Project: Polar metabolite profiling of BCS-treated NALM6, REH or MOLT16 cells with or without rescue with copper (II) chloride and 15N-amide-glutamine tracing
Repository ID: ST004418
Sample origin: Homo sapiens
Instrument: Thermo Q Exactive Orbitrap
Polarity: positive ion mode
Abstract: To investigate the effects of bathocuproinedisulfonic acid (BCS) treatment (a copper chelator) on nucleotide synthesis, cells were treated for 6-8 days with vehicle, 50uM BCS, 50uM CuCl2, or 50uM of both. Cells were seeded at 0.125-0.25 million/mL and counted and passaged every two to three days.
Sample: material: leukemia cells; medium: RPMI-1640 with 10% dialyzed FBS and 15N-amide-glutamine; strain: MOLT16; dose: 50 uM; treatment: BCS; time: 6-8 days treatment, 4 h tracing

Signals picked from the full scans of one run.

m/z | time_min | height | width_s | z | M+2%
164.093 | 0.22 | 2.7e5 | 46 | - | -
169.072 | 0.22 | 1.2e5 | 12 | - | -
198.088 | 0.22 | 9.4e4 | 27 | - | -
203.093 | 0.25 | 1.6e5 | 20 | - | -
230.103 | 0.25 | 1.4e5 | 21 | - | -
100.051 | 0.25 | 1.1e5 | 21 | - | -
260.113 | 0.25 | 1.1e5 | 23 | - | -
261.109 | 0.25 | 9.1e4 | 21 | - | -
246.098 | 0.25 | 8.5e4 | 17 | - | -
146.071 | 0.25 | 8.3e4 | 37 | - | -
218.140 | 0.25 | 7.5e4 | 40 | - | -
274.129 | 0.25 | 7.3e4 | 15 | - | -
230.139 | 0.25 | 6.8e4 | 37 | - | -
154.098 | 0.30 | 9.3e5 | 21 | - | -
110.071 | 0.30 | 9.2e5 | 41 | - | -
152.082 | 0.30 | 8.5e5 | 12 | - | -
155.093 | 0.30 | 8.4e5 | 12 | - | -
193.109 | 0.30 | 7.8e5 | 11 | - | -
170.093 | 0.30 | 7.3e5 | 12 | - | -
156.077 | 0.30 | 6.8e5 | 23 | - | -
166.098 | 0.30 | 6.4e5 | 12 | - | -
126.066 | 0.30 | 6.3e5 | 12 | - | -
181.109 | 0.30 | 6.0e5 | 21 | - | -
127.087 | 0.30 | 5.1e5 | 27 | - | -
194.104 | 0.30 | 5.0e5 | 20 | - | -
220.119 | 0.30 | 5.0e5 | 12 | - | -
191.093 | 0.30 | 4.8e5 | 12 | - | -
197.104 | 0.30 | 4.8e5 | 12 | - | -
175.098 | 0.30 | 4.7e5 | 21 | - | -
117.066 | 0.30 | 4.6e5 | 12 | - | -
150.103 | 0.30 | 4.3e5 | 27 | - | -
168.113 | 0.30 | 4.3e5 | 12 | - | -
183.088 | 0.30 | 4.2e5 | 21 | - | -
206.104 | 0.30 | 4.1e5 | 12 | - | -
131.082 | 0.30 | 4.0e5 | 12 | - | -
164.082 | 0.30 | 4.0e5 | 30 | - | -
195.088 | 0.30 | 4.0e5 | 11 | - | -
177.114 | 0.30 | 3.8e5 | 29 | - | -
208.119 | 0.30 | 3.8e5 | 29 | - | -
209.103 | 0.30 | 3.7e5 | 21 | - | -
202.109 | 0.30 | 3.7e5 | 40 | - | -
148.087 | 0.30 | 3.6e5 | 12 | - | -
232.119 | 0.30 | 3.6e5 | 21 | - | -
205.108 | 0.30 | 3.6e5 | 12 | - | -
141.066 | 0.30 | 3.5e5 | 20 | - | -
168.077 | 0.30 | 3.4e5 | 12 | - | -
176.093 | 0.30 | 3.3e5 | 27 | - | -
161.082 | 0.30 | 3.3e5 | 40 | - | -
236.114 | 0.30 | 3.3e5 | 20 | - | -
182.093 | 0.30 | 3.3e5 | 12 | - | -
134.071 | 0.30 | 3.2e5 | 21 | - | -
139.087 | 0.30 | 3.1e5 | 41 | - | -
142.061 | 0.30 | 3.1e5 | 14 | - | -
123.067 | 0.30 | 3.0e5 | 20 | - | -
211.119 | 0.30 | 3.0e5 | 9 | - | -
145.097 | 0.30 | 2.9e5 | 12 | - | -
218.104 | 0.30 | 2.8e5 | 21 | - | -
223.119 | 0.30 | 2.8e5 | 21 | - | -
178.098 | 0.30 | 2.8e5 | 40 | - | -
177.077 | 0.30 | 2.6e5 | 18 | - | -
183.124 | 0.30 | 2.6e5 | 26 | - | -
224.114 | 0.30 | 2.6e5 | 12 | - | -
217.119 | 0.30 | 2.5e5 | 21 | - | -
150.066 | 0.30 | 2.5e5 | 12 | - | -
234.135 | 0.30 | 2.4e5 | 20 | - | -
137.071 | 0.30 | 2.4e5 | 47 | - | -
180.088 | 0.30 | 2.4e5 | 18 | - | -
185.104 | 0.30 | 2.3e5 | 21 | - | -
188.093 | 0.30 | 2.3e5 | 12 | - | -
247.129 | 0.30 | 2.3e5 | 20 | - | -
250.129 | 0.30 | 2.3e5 | 11 | - | -
204.124 | 0.30 | 2.3e5 | 23 | - | -
196.108 | 0.30 | 2.1e5 | 11 | - | -
245.114 | 0.30 | 2.1e5 | 23 | - | -
233.114 | 0.30 | 2.1e5 | 18 | - | -
155.082 | 0.30 | 2.1e5 | 37 | - | -
189.114 | 0.30 | 2.1e5 | 40 | - | -
246.134 | 0.30 | 2.0e5 | 21 | - | -
221.103 | 0.30 | 2.0e5 | 20 | - | -
216.124 | 0.30 | 2.0e5 | 29 | - | -
194.093 | 0.30 | 1.9e5 | 21 | - | -
210.099 | 0.30 | 1.9e5 | 18 | - | -
244.119 | 0.30 | 1.9e5 | 11 | - | -
275.124 | 0.30 | 1.9e5 | 15 | - | -
222.099 | 0.30 | 1.9e5 | 27 | - | -
204.088 | 0.30 | 1.8e5 | 21 | - | -
186.088 | 0.30 | 1.8e5 | 20 | - | -
199.119 | 0.30 | 1.8e5 | 26 | - | -
127.050 | 0.30 | 1.8e5 | 14 | - | -
222.135 | 0.30 | 1.8e5 | 21 | - | -
263.124 | 0.30 | 1.8e5 | 18 | - | -
217.108 | 0.30 | 1.8e5 | 12 | - | -
212.114 | 0.30 | 1.7e5 | 12 | - | -
234.098 | 0.30 | 1.7e5 | 11 | - | -
289.140 | 0.30 | 1.7e5 | 15 | - | -
271.129 | 0.30 | 1.6e5 | 18 | - | -
219.124 | 0.30 | 1.6e5 | 21 | - | -
219.099 | 0.30 | 1.6e5 | 18 | - | -
235.119 | 0.30 | 1.5e5 | 20 | - | -
229.119 | 0.30 | 1.5e5 | 21 | - | -
273.145 | 0.30 | 1.5e5 | 18 | - | -
237.134 | 0.30 | 1.5e5 | 14 | - | -
241.119 | 0.30 | 1.5e5 | 18 | - | -
235.130 | 0.30 | 1.4e5 | 29 | - | -
261.145 | 0.30 | 1.4e5 | 23 | - | -
157.097 | 0.30 | 1.4e5 | 23 | - | -
198.099 | 0.30 | 1.3e5 | 15 | - | -
225.098 | 0.30 | 1.3e5 | 24 | - | -
249.109 | 0.30 | 1.3e5 | 20 | - | -
146.093 | 0.30 | 1.3e5 | 24 | - | -
277.140 | 0.30 | 1.3e5 | 17 | - | -
254.124 | 0.30 | 1.3e5 | 17 | - | -
108.056 | 0.30 | 1.2e5 | 41 | - | -
160.087 | 0.30 | 1.2e5 | 18 | - | -
268.140 | 0.30 | 1.2e5 | 15 | - | -
208.108 | 0.30 | 1.2e5 | 18 | - | -
301.139 | 0.30 | 1.2e5 | 11 | - | -
252.109 | 0.30 | 1.2e5 | 18 | - | -
166.061 | 0.30 | 1.2e5 | 18 | - | -
252.145 | 0.30 | 1.2e5 | 15 | - | -
264.145 | 0.30 | 1.1e5 | 20 | - | -
240.109 | 0.30 | 1.1e5 | 27 | - | -
239.114 | 0.30 | 1.1e5 | 17 | - | -
257.114 | 0.30 | 1.1e5 | 26 | - | -
233.103 | 0.30 | 1.1e5 | 18 | - | -
211.083 | 0.30 | 1.1e5 | 15 | - | -
184.072 | 0.30 | 1.1e5 | 14 | - | -
249.145 | 0.30 | 1.1e5 | 26 | - | -
248.150 | 0.30 | 1.1e5 | 20 | - | -
291.156 | 0.30 | 1.1e5 | 12 | - | -
286.140 | 0.30 | 1.0e5 | 15 | - | -
209.140 | 0.30 | 1.0e5 | 18 | - | -
205.120 | 0.30 | 1.0e5 | 26 | - | -
190.098 | 0.30 | 1.0e5 | 20 | - | -
199.083 | 0.30 | 1.0e5 | 11 | - | -
258.134 | 0.30 | 1.0e5 | 23 | - | -
237.098 | 0.30 | 1.0e5 | 21 | - | -
225.134 | 0.30 | 1.0e5 | 17 | - | -
188.103 | 0.30 | 1.0e5 | 14 | - | -
231.124 | 0.30 | 1.0e5 | 11 | - | -
274.140 | 0.30 | 9.6e4 | 17 | - | -
189.077 | 0.30 | 9.2e4 | 23 | - | -
192.113 | 0.30 | 9.2e4 | 20 | - | -
147.077 | 0.30 | 9.1e4 | 23 | - | -
312.156 | 0.30 | 9.1e4 | 15 | - | -
198.124 | 0.30 | 9.1e4 | 18 | - | -
174.078 | 0.30 | 8.9e4 | 17 | - | -
171.077 | 0.30 | 8.8e4 | 40 | - | -
266.124 | 0.30 | 8.8e4 | 24 | - | -
159.077 | 0.30 | 8.7e4 | 43 | - | -
173.092 | 0.30 | 8.7e4 | 14 | - | -
293.135 | 0.30 | 8.6e4 | 12 | - | -
180.096 | 0.30 | 8.4e4 | 40 | - | -
227.103 | 0.30 | 8.3e4 | 20 | - | -
241.129 | 0.30 | 8.2e4 | 15 | - | -
200.093 | 0.30 | 8.0e4 | 37 | - | -
302.135 | 0.30 | 7.8e4 | 18 | - | -
132.077 | 0.30 | 7.8e4 | 21 | - | -
279.119 | 0.30 | 7.4e4 | 11 | - | -
253.129 | 0.30 | 7.3e4 | 12 | - | -
103.050 | 0.30 | 7.3e4 | 38 | - | -
278.124 | 0.30 | 7.0e4 | 14 | - | -
187.120 | 0.30 | 6.8e4 | 14 | - | -
152.093 | 0.35 | 9.6e4 | 30 | - | -
253.140 | 0.35 | 7.2e4 | 21 | - | -
231.135 | 0.40 | 1.2e5 | 21 | - | -
73.076 | 0.42 | 8.3e5 | 9 | - | -
97.076 | 0.42 | 8.0e5 | 9 | - | -
165.077 | 0.42 | 4.9e5 | 41 | - | -
141.077 | 0.42 | 4.0e5 | 9 | - | -
102.066 | 0.42 | 3.3e5 | 6 | - | -
207.124 | 0.42 | 2.9e5 | 21 | - | -
184.108 | 0.42 | 2.7e5 | 20 | - | -
171.088 | 0.42 | 2.2e5 | 6 | - | -
181.072 | 0.42 | 1.9e5 | 20 | - | -
116.082 | 0.42 | 1.9e5 | 21 | - | -
172.108 | 0.42 | 1.9e5 | 6 | - | -
227.114 | 0.42 | 1.4e5 | 20 | - | -
173.103 | 0.42 | 1.2e5 | 18 | - | -
226.130 | 0.42 | 1.2e5 | 20 | - | -
221.114 | 0.42 | 1.2e5 | 24 | - | -
200.103 | 0.42 | 1.1e5 | 24 | - | -
251.124 | 0.42 | 1.0e5 | 20 | - | -
201.099 | 0.42 | 9.2e4 | 26 | - | -
101.107 | 0.42 | 8.9e4 | 43 | - | -
157.072 | 0.42 | 8.3e4 | 37 | - | -
203.104 | 0.42 | 7.9e4 | 43 | - | -
162.077 | 0.42 | 6.8e4 | 23 | - | -
251.113 | 0.42 | 6.8e4 | 11 | - | -
124.092 | 0.45 | 1.5e5 | 30 | - | -
196.017 | 0.47 | 1.5e5 | 30 | - | -
104.090 | 0.47 | 8.1e4 | 26 | - | -
160.072 | 0.47 | 8.0e4 | 43 | - | -
124.093 | 0.47 | 7.1e4 | 26 | - | -
154.990 | 0.60 | 4.5e5 | 43 | - | -
124.083 | 0.73 | 1.7e5 | 30 | - | -
264.145 | 0.73 | 7.0e4 | 8 | - | -
136.087 | 0.75 | 6.2e5 | 9 | - | -
237.196 | 0.88 | 4.4e5 | 80 | 1 | -
238.089 | 1.01 | 7.9e4 | 80 | - | -
